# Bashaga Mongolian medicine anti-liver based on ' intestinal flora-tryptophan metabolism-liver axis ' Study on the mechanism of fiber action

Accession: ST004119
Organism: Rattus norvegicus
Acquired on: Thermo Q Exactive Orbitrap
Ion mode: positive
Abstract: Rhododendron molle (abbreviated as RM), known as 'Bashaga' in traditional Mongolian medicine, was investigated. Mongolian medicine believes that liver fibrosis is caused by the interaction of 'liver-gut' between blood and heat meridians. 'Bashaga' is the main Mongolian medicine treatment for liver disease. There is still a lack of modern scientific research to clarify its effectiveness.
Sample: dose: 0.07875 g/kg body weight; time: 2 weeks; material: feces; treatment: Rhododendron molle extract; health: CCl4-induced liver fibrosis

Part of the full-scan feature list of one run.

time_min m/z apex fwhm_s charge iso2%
5.90 473.3621 3.1e5 42 - -
5.90 281.2113 2.8e5 8 - -
5.94 413.2661 2.5e6 8 1 -
5.94 437.3049 1.7e6 11 1 -
5.94 448.3246 1.2e6 11 - -
5.94 331.6774 8.7e5 8 - -
5.94 276.6590 7.8e5 19 - -
5.94 309.2058 4.7e5 11 - -
5.94 470.2756 4.3e5 17 - -
5.94 309.2574 3.3e5 15 - -
5.94 541.3564 3.0e5 8 - -
5.94 208.0394 2.7e5 90 - -
5.94 342.3004 2.0e5 11 - -
5.94 158.0029 1.9e5 26 - -
5.94 120.0258 1.9e5 15 - -
5.97 244.6378 1.9e6 11 2 -
5.97 443.2884 1.8e6 11 1 -
5.97 351.3370 1.4e6 8 - -
5.97 277.1797 8.9e5 11 - -
5.97 537.3395 4.4e5 13 - -
5.97 248.1570 4.2e5 11 - -
5.97 315.2319 3.7e5 23 - -
5.97 319.2269 3.5e5 17 - -
5.97 319.2421 3.2e5 8 - -
5.97 200.2270 3.1e5 17 - -
5.97 302.1856 2.9e5 13 - -
5.97 467.3382 2.9e5 13 - -
5.97 447.3467 2.9e5 54 - -
5.97 489.3562 2.8e5 36 - -
5.97 343.2633 2.6e5 13 - -
5.97 411.2892 2.5e5 38 - -
5.97 475.3051 2.1e5 40 - -
5.97 409.2568 1.8e5 13 - -
6.01 396.3106 2.5e6 8 - -
6.01 284.3311 1.9e6 11 1 -
6.01 414.2980 1.7e6 8 - -
6.01 470.2594 1.3e6 8 1 -
6.01 169.9774 1.2e6 88 - -
6.01 356.2947 1.2e6 8 - -
6.01 235.6323 1.2e6 11 2 -
